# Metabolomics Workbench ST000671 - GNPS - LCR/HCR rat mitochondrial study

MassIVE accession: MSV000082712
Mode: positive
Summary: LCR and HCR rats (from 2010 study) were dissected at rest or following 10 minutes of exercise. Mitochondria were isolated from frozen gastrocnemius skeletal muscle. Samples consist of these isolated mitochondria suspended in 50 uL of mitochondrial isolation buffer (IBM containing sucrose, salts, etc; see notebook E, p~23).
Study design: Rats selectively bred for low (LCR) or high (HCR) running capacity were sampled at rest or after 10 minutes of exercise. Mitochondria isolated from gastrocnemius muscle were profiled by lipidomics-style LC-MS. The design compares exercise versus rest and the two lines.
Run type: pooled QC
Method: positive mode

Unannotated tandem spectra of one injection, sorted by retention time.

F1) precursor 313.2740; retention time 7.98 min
Major, above 50% of base peak: m/z 91.0548; 149.0223
Moderate, 15-50%: m/z 205.0849
Minor, below 15%: m/z 296.1959

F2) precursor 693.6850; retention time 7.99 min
Major, above 50% of base peak: m/z 321.2108; 576.5792; 594.5779; 633.4672
Moderate, 15-50%: m/z 377.2380; 693.6892
Minor, below 15%: m/z 59.0662; 236.2399; 295.1930; 295.2004; 369.2262; 558.5751; 573.4604; 633.4969

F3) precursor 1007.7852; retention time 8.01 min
Major, above 50% of base peak: m/z 413.2670; 617.5131; 1007.7892

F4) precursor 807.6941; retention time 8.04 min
Major, above 50% of base peak: m/z 807.6832
Moderate, 15-50%: m/z 748.6224
Minor, below 15%: m/z 184.0735; 185.0772; 594.6067; 624.5149; 624.5694; 624.6216; 643.5102; 748.4792; 748.5125; 748.5526; 790.6298; 805.0255

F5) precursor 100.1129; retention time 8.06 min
Major, above 50% of base peak: m/z 55.0585; 83.0883; 100.1141
Minor, below 15%: m/z 53.0426

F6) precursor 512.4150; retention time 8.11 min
Major, above 50% of base peak: m/z 512.4079
Moderate, 15-50%: m/z 327.1996
Minor, below 15%: m/z 133.0881

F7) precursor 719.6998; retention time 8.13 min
Major, above 50% of base peak: m/z 659.4932
Moderate, 15-50%: m/z 321.2092; 351.2183
Minor, below 15%: m/z 184.0761; 319.2022; 579.5370

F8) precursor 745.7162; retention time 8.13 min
Major, above 50% of base peak: m/z 628.5953
Moderate, 15-50%: m/z 184.0761; 185.0737; 262.2518; 264.2736; 604.5264; 628.6159; 646.5943; 646.6194; 685.4539
Minor, below 15%: m/z 429.3234

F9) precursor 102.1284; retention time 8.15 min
Major, above 50% of base peak: m/z 102.1299
Moderate, 15-50%: m/z 60.0835
Minor, below 15%: m/z 60.0479

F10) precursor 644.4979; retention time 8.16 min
Major, above 50% of base peak: m/z 644.4903
Moderate, 15-50%: m/z 459.3035
Minor, below 15%: m/z 133.0854; 459.2843

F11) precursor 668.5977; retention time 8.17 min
Major, above 50% of base peak: m/z 668.5923
Minor, below 15%: m/z 650.6305

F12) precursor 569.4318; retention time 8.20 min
Major, above 50% of base peak: m/z 569.4267
Minor, below 15%: m/z 509.2474
